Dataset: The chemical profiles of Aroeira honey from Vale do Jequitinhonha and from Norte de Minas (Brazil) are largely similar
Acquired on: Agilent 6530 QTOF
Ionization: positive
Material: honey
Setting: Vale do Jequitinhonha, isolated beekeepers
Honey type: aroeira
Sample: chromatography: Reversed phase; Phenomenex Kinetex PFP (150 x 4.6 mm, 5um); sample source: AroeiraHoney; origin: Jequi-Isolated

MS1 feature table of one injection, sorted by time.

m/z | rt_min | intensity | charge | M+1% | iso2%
121.052 | 2.57 | 1.8e3 | - | - | -
848.757 | 2.57 | 1.7e3 | - | - | -
166.055 | 2.57 | 1.6e3 | - | - | -
444.170 | 2.57 | 1.5e3 | - | - | -
106.064 | 2.57 | 1.5e3 | - | - | -
577.108 | 2.57 | 1.4e3 | - | - | -
606.691 | 2.57 | 1.4e3 | - | - | -
1343.411 | 2.57 | 1.4e3 | 1 | 67 | -
1018.292 | 2.57 | 1.1e3 | - | - | -
1173.875 | 2.57 | 9.5e2 | - | - | -
1424.943 | 2.57 | 9.3e2 | - | - | -
1189.351 | 2.57 | 9.3e2 | - | - | -
775.217 | 2.57 | 8.3e2 | - | - | -
157.008 | 2.58 | 2.5e3 | - | - | -
673.197 | 2.58 | 2.2e3 | - | - | -
687.721 | 2.58 | 2.0e3 | - | - | -
247.040 | 2.58 | 2.0e3 | - | - | -
1027.301 | 2.58 | 1.9e3 | 2 | 70 | -
1011.305 | 2.58 | 1.7e3 | 2 | 66 | -
525.656 | 2.58 | 1.6e3 | - | - | -
169.007 | 2.58 | 1.5e3 | - | - | -
1262.387 | 2.58 | 1.5e3 | 2 | 114 | -
245.054 | 2.58 | 1.2e3 | - | - | -
145.085 | 2.58 | 9.8e2 | - | - | -
759.241 | 2.58 | 8.8e2 | - | - | -
1433.441 | 2.58 | 8.6e2 | - | - | -
301.142 | 2.59 | 3.0e3 | - | - | -
532.638 | 2.59 | 2.5e3 | - | - | -
929.281 | 2.59 | 2.3e3 | - | - | -
298.106 | 2.59 | 1.8e3 | - | - | -
1091.834 | 2.59 | 1.7e3 | - | - | -
462.171 | 2.59 | 1.3e3 | - | - | -
1352.421 | 2.59 | 1.3e3 | 2 | 106 | -
207.029 | 2.59 | 1.1e3 | - | - | -
190.099 | 2.59 | 9.8e2 | - | - | -
931.298 | 2.59 | 8.4e2 | - | - | -
778.237 | 2.60 | 2.4e3 | - | - | -
1181.363 | 2.60 | 1.7e3 | - | - | -
633.237 | 2.60 | 8.3e2 | - | - | -
1021.832 | 2.61 | 2.7e3 | - | - | -
1288.892 | 2.61 | 2.3e3 | - | - | -
536.216 | 2.61 | 2.2e3 | - | - | -
214.082 | 2.61 | 1.5e3 | - | - | -
1289.390 | 2.61 | 1.5e3 | - | - | -
1337.420 | 2.61 | 1.3e3 | 1 | 65 | -
1038.808 | 2.61 | 1.1e3 | - | - | -
1320.417 | 2.61 | 8.5e2 | - | - | -
576.251 | 2.61 | 2.1e3 | - | - | -
1175.369 | 2.61 | 2.0e3 | - | - | -
490.159 | 2.61 | 1.4e3 | - | - | -
168.075 | 2.61 | 1.4e3 | - | - | -
783.224 | 2.61 | 1.2e3 | - | - | -
1022.329 | 2.61 | 1.0e3 | - | - | -
1643.522 | 2.61 | 9.9e2 | - | - | -
515.144 | 2.61 | 9.8e2 | - | - | -
1433.944 | 2.61 | 9.7e2 | - | - | -
1030.820 | 2.61 | 8.7e2 | - | - | -
458.187 | 2.62 | 2.4e3 | - | - | -
526.149 | 2.62 | 1.5e3 | - | - | -
769.747 | 2.62 | 1.5e3 | - | - | -
1035.807 | 2.62 | 1.1e3 | - | - | -
1288.390 | 2.63 | 2.6e3 | - | - | -
1289.891 | 2.63 | 1.4e3 | - | - | -
1038.306 | 2.64 | 2.3e3 | - | - | -
184.071 | 2.64 | 1.9e3 | - | - | -
1272.910 | 2.64 | 1.6e3 | 2 | 94 | -
1353.433 | 2.64 | 1.2e3 | 2 | 132 | -
165.053 | 2.64 | 1.1e3 | - | - | -
111.045 | 2.65 | 2.7e3 | - | - | -
729.157 | 2.65 | 1.7e3 | - | - | -
786.223 | 2.65 | 1.5e3 | - | - | -
773.106 | 2.65 | 1.3e3 | - | - | -
1532.480 | 2.65 | 9.5e2 | - | - | -
783.726 | 2.65 | 8.5e2 | - | - | -
545.134 | 2.66 | 2.9e3 | - | - | -
1369.416 | 2.66 | 1.5e3 | 2 | 136 | -
1523.484 | 2.66 | 1.3e3 | 2 | 134 | -
114.057 | 2.66 | 1.2e3 | - | - | -
1434.956 | 2.66 | 8.7e2 | - | - | -
350.077 | 2.66 | 8.3e2 | - | - | -
1101.852 | 2.66 | 2.9e3 | 2 | 97 | -
1442.455 | 2.66 | 2.7e3 | 2 | 112 | -
930.295 | 2.66 | 1.8e3 | 2 | 77 | -
1034.312 | 2.66 | 1.7e3 | 1 | 72 | -
498.069 | 2.66 | 1.7e3 | - | - | -
1279.888 | 2.66 | 1.3e3 | - | - | -
506.348 | 2.66 | 1.0e3 | - | - | -
711.143 | 2.66 | 9.3e2 | - | - | -
1360.907 | 2.66 | 9.0e2 | - | - | -
614.176 | 2.67 | 2.9e3 | 2 | 51 | -
1271.397 | 2.67 | 2.8e3 | 2 | 118 | -
469.113 | 2.67 | 2.1e3 | - | - | -
1355.433 | 2.67 | 2.0e3 | - | - | -
549.143 | 2.67 | 1.9e3 | - | - | -
264.077 | 2.67 | 1.9e3 | - | - | -
1182.377 | 2.67 | 1.9e3 | 2 | 146 | -
1225.313 | 2.67 | 1.5e3 | - | - | -
305.135 | 2.67 | 1.4e3 | - | - | -
257.054 | 2.67 | 1.2e3 | - | - | -
248.112 | 2.68 | 3.0e3 | - | - | -
298.104 | 2.68 | 2.9e3 | - | - | -
356.145 | 2.68 | 2.5e3 | - | - | -
549.093 | 2.68 | 2.5e3 | - | - | -
407.106 | 2.68 | 2.1e3 | - | - | -
188.092 | 2.68 | 2.0e3 | - | - | -
694.189 | 2.68 | 2.0e3 | - | - | -
508.161 | 2.68 | 1.9e3 | - | - | -
533.137 | 2.68 | 1.7e3 | - | - | -
271.043 | 2.68 | 1.7e3 | - | - | -
423.080 | 2.68 | 1.7e3 | - | - | -
292.138 | 2.68 | 1.6e3 | - | - | -
548.150 | 2.68 | 1.5e3 | - | - | -
398.157 | 2.68 | 1.4e3 | - | - | -
513.122 | 2.68 | 1.4e3 | - | - | -
345.105 | 2.68 | 1.4e3 | - | - | -
1193.371 | 2.68 | 1.4e3 | - | - | -
721.149 | 2.68 | 1.3e3 | - | - | -
287.125 | 2.68 | 1.2e3 | - | - | -
558.090 | 2.68 | 1.2e3 | - | - | -
757.126 | 2.68 | 1.1e3 | - | - | -
688.213 | 2.68 | 1.1e3 | - | - | -
554.089 | 2.68 | 1.1e3 | - | - | -
1209.350 | 2.68 | 9.0e2 | - | - | -
434.116 | 2.69 | 2.4e3 | - | - | -
264.073 | 2.69 | 2.2e3 | - | - | -
288.115 | 2.69 | 1.9e3 | - | - | -
264.144 | 2.69 | 1.5e3 | - | - | -
901.210 | 2.69 | 1.5e3 | - | - | -
453.118 | 2.69 | 1.4e3 | - | - | -
370.159 | 2.69 | 1.3e3 | - | - | -
659.199 | 2.69 | 1.3e3 | - | - | -
142.087 | 2.69 | 1.3e3 | - | - | -
648.234 | 2.69 | 1.2e3 | - | - | -
391.288 | 2.69 | 1.1e3 | - | - | -
306.119 | 2.69 | 1.1e3 | - | - | -
704.196 | 2.69 | 9.9e2 | - | - | -
182.997 | 2.70 | 3.0e3 | - | - | -
379.033 | 2.70 | 2.2e3 | - | - | -
158.081 | 2.70 | 1.7e3 | - | - | -
229.030 | 2.70 | 1.6e3 | - | - | -
199.019 | 2.70 | 1.4e3 | - | - | -
255.072 | 2.70 | 1.3e3 | - | - | -
168.958 | 2.70 | 1.1e3 | - | - | -
200.092 | 2.70 | 9.1e2 | - | - | -
331.060 | 2.71 | 2.3e3 | - | - | -
160.036 | 2.71 | 2.3e3 | - | - | -
1063.265 | 2.71 | 2.2e3 | 1 | 67 | -
1047.291 | 2.71 | 2.1e3 | 1 | 56 | -
289.051 | 2.71 | 2.0e3 | - | - | -
369.030 | 2.71 | 1.8e3 | - | - | -
657.072 | 2.71 | 1.7e3 | - | - | -
361.080 | 2.71 | 1.4e3 | - | - | -
183.049 | 2.71 | 1.3e3 | - | - | -
116.046 | 2.71 | 1.2e3 | - | - | -
101.023 | 2.71 | 1.1e3 | - | - | -
274.061 | 2.71 | 1.1e3 | - | - | -
245.051 | 2.72 | 2.9e3 | - | - | -
397.043 | 2.72 | 2.5e3 | - | - | -
641.099 | 2.72 | 2.4e3 | - | - | -
173.028 | 2.72 | 2.3e3 | - | - | -
319.102 | 2.72 | 1.8e3 | - | - | -
261.163 | 2.72 | 1.8e3 | - | - | -
112.076 | 2.72 | 1.7e3 | - | - | -
1083.267 | 2.72 | 1.5e3 | - | - | -
301.051 | 2.72 | 1.2e3 | - | - | -
275.996 | 2.72 | 1.1e3 | - | - | -
137.018 | 2.72 | 1.0e3 | - | - | -
147.083 | 2.72 | 1.0e3 | - | - | -
354.607 | 2.72 | 9.2e2 | - | - | -
145.009 | 2.72 | 2.9e3 | - | - | -
234.991 | 2.72 | 2.8e3 | - | - | -
291.042 | 2.72 | 2.3e3 | - | - | -
146.023 | 2.72 | 2.2e3 | - | - | -
289.002 | 2.72 | 2.1e3 | - | - | -
136.049 | 2.72 | 1.8e3 | - | - | -
243.016 | 2.72 | 1.8e3 | - | - | -
691.202 | 2.72 | 1.7e3 | - | - | -
625.123 | 2.72 | 1.3e3 | - | - | -
272.963 | 2.72 | 1.3e3 | - | - | -
211.019 | 2.72 | 1.2e3 | - | - | -
369.080 | 2.72 | 1.2e3 | - | - | -
595.073 | 2.72 | 1.1e3 | - | - | -
351.069 | 2.72 | 1.1e3 | - | - | -
174.045 | 2.72 | 9.4e2 | - | - | -
551.109 | 2.72 | 8.3e2 | - | - | -
111.052 | 2.73 | 3.0e3 | - | - | -
495.019 | 2.73 | 1.7e3 | - | - | -
205.030 | 2.73 | 1.6e3 | - | - | -
387.040 | 2.73 | 1.6e3 | - | - | -
238.119 | 2.73 | 1.5e3 | - | - | -
114.997 | 2.73 | 1.4e3 | - | - | -
469.062 | 2.73 | 1.4e3 | - | - | -
1085.259 | 2.73 | 1.3e3 | - | - | -
1089.286 | 2.73 | 1.2e3 | - | - | -
113.022 | 2.73 | 1.1e3 | - | - | -
266.996 | 2.73 | 8.9e2 | - | - | -
463.066 | 2.73 | 8.8e2 | - | - | -
117.054 | 2.73 | 8.5e2 | - | - | -
277.051 | 2.74 | 2.7e3 | - | - | -
433.020 | 2.74 | 2.5e3 | - | - | -
